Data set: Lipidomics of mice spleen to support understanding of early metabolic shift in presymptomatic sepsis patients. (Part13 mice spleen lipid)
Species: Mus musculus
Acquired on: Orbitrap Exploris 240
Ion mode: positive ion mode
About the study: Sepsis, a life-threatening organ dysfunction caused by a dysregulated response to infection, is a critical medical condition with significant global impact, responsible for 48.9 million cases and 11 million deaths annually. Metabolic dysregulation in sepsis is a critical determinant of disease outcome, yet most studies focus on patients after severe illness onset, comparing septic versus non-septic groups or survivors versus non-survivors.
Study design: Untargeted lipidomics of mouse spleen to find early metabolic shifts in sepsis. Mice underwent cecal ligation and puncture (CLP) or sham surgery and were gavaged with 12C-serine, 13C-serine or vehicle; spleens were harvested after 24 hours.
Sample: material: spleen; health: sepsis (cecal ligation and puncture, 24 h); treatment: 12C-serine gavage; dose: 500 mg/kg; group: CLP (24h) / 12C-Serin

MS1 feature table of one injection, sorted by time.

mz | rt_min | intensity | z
1352.344 | 15.12 | 2.4e6 | 1
1409.415 | 15.12 | 1.1e6 | -
1279.366 | 15.12 | 1.0e6 | 1
1408.415 | 15.12 | 7.7e5 | -
1300.341 | 15.12 | 6.8e5 | -
1248.249 | 15.14 | 4.0e6 | 1
1232.382 | 15.16 | 5.2e5 | 1
1491.008 | 15.17 | 6.2e5 | 1
1110.360 | 15.18 | 1.4e6 | 1
1489.318 | 15.18 | 1.3e6 | 1
1440.990 | 15.18 | 1.3e6 | 1
1488.318 | 15.18 | 8.2e5 | -
1447.373 | 15.18 | 4.6e5 | 1
1038.357 | 15.21 | 4.6e6 | 1
758.670 | 15.21 | 1.8e6 | -
990.273 | 15.21 | 1.1e6 | 2
1349.449 | 15.22 | 1.0e6 | 1
1348.449 | 15.22 | 7.7e5 | -
1467.007 | 15.23 | 3.5e6 | 1
1471.960 | 15.23 | 8.6e5 | 1
841.246 | 15.26 | 2.7e6 | 2
1356.310 | 15.27 | 1.1e6 | -
1361.309 | 15.27 | 5.3e5 | -
1438.457 | 15.29 | 1.5e6 | 1
1411.203 | 15.29 | 1.0e6 | 1
1411.662 | 15.29 | 8.8e5 | 1
1410.203 | 15.29 | 7.1e5 | -
1188.283 | 15.29 | 6.6e5 | 1
1432.360 | 15.29 | 6.6e5 | 1
1410.661 | 15.29 | 6.1e5 | -
1335.336 | 15.29 | 4.5e5 | -
1414.658 | 15.29 | 4.5e5 | -
1452.466 | 15.30 | 1.8e6 | 1
1451.457 | 15.30 | 5.9e5 | -
1493.022 | 15.30 | 5.6e5 | 1
1437.446 | 15.30 | 5.6e5 | -
1278.331 | 15.30 | 4.4e5 | 1
1212.465 | 15.31 | 1.2e6 | 1
1114.298 | 15.32 | 1.4e6 | 1
1352.382 | 15.32 | 5.7e5 | 1
712.645 | 15.32 | 4.5e5 | 1
1426.369 | 15.34 | 1.3e6 | 1
953.765 | 15.34 | 4.7e5 | 2
1027.283 | 15.36 | 1.1e6 | 2
994.328 | 15.37 | 5.0e5 | 1
1443.006 | 15.41 | 7.3e5 | 1
1366.404 | 15.42 | 4.5e6 | 1
1184.378 | 15.42 | 1.2e6 | 1
1423.467 | 15.42 | 7.4e5 | 1
1128.316 | 15.44 | 6.3e6 | 1
1422.466 | 15.44 | 5.2e5 | -
1469.023 | 15.46 | 2.6e6 | 1
1112.376 | 15.46 | 2.5e6 | 1
1473.976 | 15.46 | 6.9e5 | 1
1488.338 | 15.48 | 9.9e5 | -
623.002 | 15.48 | 6.5e5 | 2
1485.253 | 15.48 | 5.7e5 | 1
1485.205 | 15.48 | 5.1e5 | 1
1495.036 | 15.49 | 5.2e5 | 1
1064.292 | 15.50 | 1.1e6 | 2
1286.484 | 15.53 | 9.9e5 | -
1287.485 | 15.54 | 1.3e6 | 1
1188.314 | 15.56 | 6.9e5 | 1
961.819 | 15.58 | 5.8e5 | 1
1440.423 | 15.62 | 2.4e6 | 1
1101.302 | 15.64 | 8.6e5 | 2
1202.334 | 15.65 | 4.4e6 | 1
1258.397 | 15.65 | 7.8e5 | 1
1471.037 | 15.67 | 1.1e6 | 1
944.771 | 15.67 | 4.5e5 | 1
1186.394 | 15.68 | 1.2e6 | 1
880.718 | 15.70 | 2.9e6 | 1
885.674 | 15.70 | 1.2e6 | 1
936.781 | 15.70 | 1.0e6 | 1
922.766 | 15.70 | 6.4e5 | 1
901.648 | 15.70 | 5.6e5 | 1
908.749 | 15.70 | 4.7e5 | 1
1304.439 | 15.74 | 6.8e6 | 1
1360.502 | 15.74 | 1.0e6 | 1
1263.333 | 15.76 | 4.9e5 | 1
1138.312 | 15.77 | 6.9e5 | 2
920.771 | 15.80 | 5.4e5 | 1
844.739 | 15.81 | 4.8e5 | -
944.771 | 15.84 | 4.7e5 | 1
870.755 | 15.85 | 1.2e6 | 1
875.710 | 15.85 | 6.0e5 | 1
1277.354 | 15.87 | 4.5e6 | 1
1276.353 | 15.87 | 3.4e6 | -
1332.416 | 15.87 | 7.8e5 | 1
1260.413 | 15.88 | 8.1e5 | 1
896.770 | 15.90 | 2.1e6 | 1
1175.821 | 15.90 | 1.1e6 | 2
901.726 | 15.90 | 9.7e5 | 1
917.700 | 15.90 | 6.9e5 | 1
952.832 | 15.90 | 4.6e5 | 1
1175.319 | 15.90 | 4.6e5 | -
705.583 | 15.92 | 6.1e6 | 1
756.690 | 15.92 | 5.3e6 | 1
1378.458 | 15.92 | 4.1e6 | 1
742.675 | 15.92 | 2.3e6 | 1
721.553 | 15.92 | 1.5e6 | 1
683.601 | 15.92 | 1.2e6 | 1
1434.521 | 15.92 | 6.8e5 | 1
728.659 | 15.93 | 1.9e6 | 1
920.770 | 15.94 | 9.0e5 | 1
989.848 | 15.94 | 4.6e5 | 1
946.786 | 15.95 | 6.9e5 | 1
862.270 | 15.99 | 8.1e5 | 2
1212.830 | 16.01 | 8.4e5 | 2
1350.372 | 16.04 | 2.4e6 | 1
1407.436 | 16.04 | 7.9e5 | 1
1406.435 | 16.04 | 5.5e5 | -
896.770 | 16.07 | 1.2e6 | 1
922.786 | 16.07 | 1.1e6 | 1
901.726 | 16.07 | 6.3e5 | 1
768.708 | 16.07 | 5.9e5 | 1
1334.432 | 16.07 | 4.8e5 | 1
927.742 | 16.08 | 5.9e5 | 1
794.723 | 16.08 | 4.5e5 | 1
1452.477 | 16.10 | 2.5e6 | 1
820.739 | 16.10 | 1.1e6 | 1
825.695 | 16.10 | 5.3e5 | 1
902.822 | 16.11 | 5.2e5 | 1
846.755 | 16.12 | 2.8e6 | 1
899.280 | 16.12 | 1.3e6 | -
851.711 | 16.12 | 1.2e6 | 1
867.685 | 16.12 | 6.5e5 | 1
899.785 | 16.13 | 2.6e6 | 2
872.771 | 16.16 | 4.6e6 | 1
877.726 | 16.16 | 2.3e6 | 1
893.701 | 16.16 | 1.5e6 | 1
914.818 | 16.16 | 7.8e5 | 1
898.786 | 16.17 | 3.7e6 | -
903.741 | 16.17 | 1.8e6 | 1
928.833 | 16.17 | 1.6e6 | 1
919.715 | 16.17 | 1.1e6 | 1
940.833 | 16.17 | 6.7e5 | 1
901.802 | 16.17 | 5.2e5 | -
954.848 | 16.18 | 1.4e6 | 1
926.813 | 16.18 | 6.8e5 | 1
922.786 | 16.21 | 7.4e5 | 1
896.770 | 16.21 | 4.5e5 | 1
1425.392 | 16.22 | 2.6e6 | 1
1424.391 | 16.22 | 1.8e6 | -
782.723 | 16.23 | 5.0e5 | 1
1100.313 | 16.26 | 5.5e6 | -
936.289 | 16.26 | 1.6e6 | 2
924.802 | 16.33 | 7.6e5 | 1
872.771 | 16.33 | 6.4e5 | 1
903.741 | 16.33 | 6.4e5 | 1
898.786 | 16.35 | 1.1e6 | 1
834.754 | 16.37 | 6.7e6 | 1
885.861 | 16.37 | 5.1e6 | 1
1137.322 | 16.37 | 4.4e6 | 2
850.728 | 16.37 | 3.1e6 | 1
871.846 | 16.37 | 2.8e6 | 1
828.792 | 16.37 | 8.9e5 | -
857.830 | 16.38 | 2.1e6 | 1
973.298 | 16.38 | 1.4e6 | 2
822.755 | 16.39 | 1.7e6 | 1
796.739 | 16.39 | 1.1e6 | 1
827.710 | 16.39 | 8.9e5 | 1
1498.410 | 16.39 | 7.3e5 | 1
878.816 | 16.39 | 7.1e5 | 1
801.694 | 16.39 | 5.4e5 | 1
852.801 | 16.40 | 5.9e5 | 1
848.770 | 16.42 | 4.5e6 | 1
853.726 | 16.42 | 2.0e6 | 1
904.833 | 16.42 | 2.0e6 | 1
869.699 | 16.42 | 1.1e6 | 1
890.817 | 16.42 | 9.6e5 | 1
874.786 | 16.43 | 5.9e6 | 1
900.802 | 16.43 | 3.4e6 | 1
879.741 | 16.43 | 2.9e6 | 1
930.848 | 16.43 | 2.7e6 | 1
895.715 | 16.43 | 1.6e6 | 1
916.833 | 16.43 | 1.1e6 | 1
942.849 | 16.43 | 6.6e5 | 1
905.757 | 16.45 | 1.5e6 | 1
956.864 | 16.45 | 1.3e6 | 1
921.731 | 16.45 | 9.0e5 | 1
928.833 | 16.45 | 4.5e5 | 1
1174.831 | 16.47 | 5.9e6 | 2
1174.331 | 16.47 | 2.5e6 | -
1010.308 | 16.50 | 1.1e6 | 2
810.755 | 16.55 | 6.4e5 | 1
1211.341 | 16.57 | 1.6e6 | 2
1047.817 | 16.61 | 1.5e6 | 2
1047.317 | 16.61 | 6.8e5 | -
1248.850 | 16.67 | 2.7e6 | 2
1248.350 | 16.67 | 1.1e6 | -
855.741 | 16.68 | 1.9e6 | 1
892.833 | 16.68 | 7.4e5 | 1
850.786 | 16.69 | 3.7e6 | 1
876.802 | 16.69 | 3.0e6 | 1
906.848 | 16.69 | 2.0e6 | 1
824.770 | 16.69 | 2.0e6 | 1
881.757 | 16.69 | 1.4e6 | 1
932.864 | 16.69 | 1.3e6 | 1
880.833 | 16.69 | 1.1e6 | 1
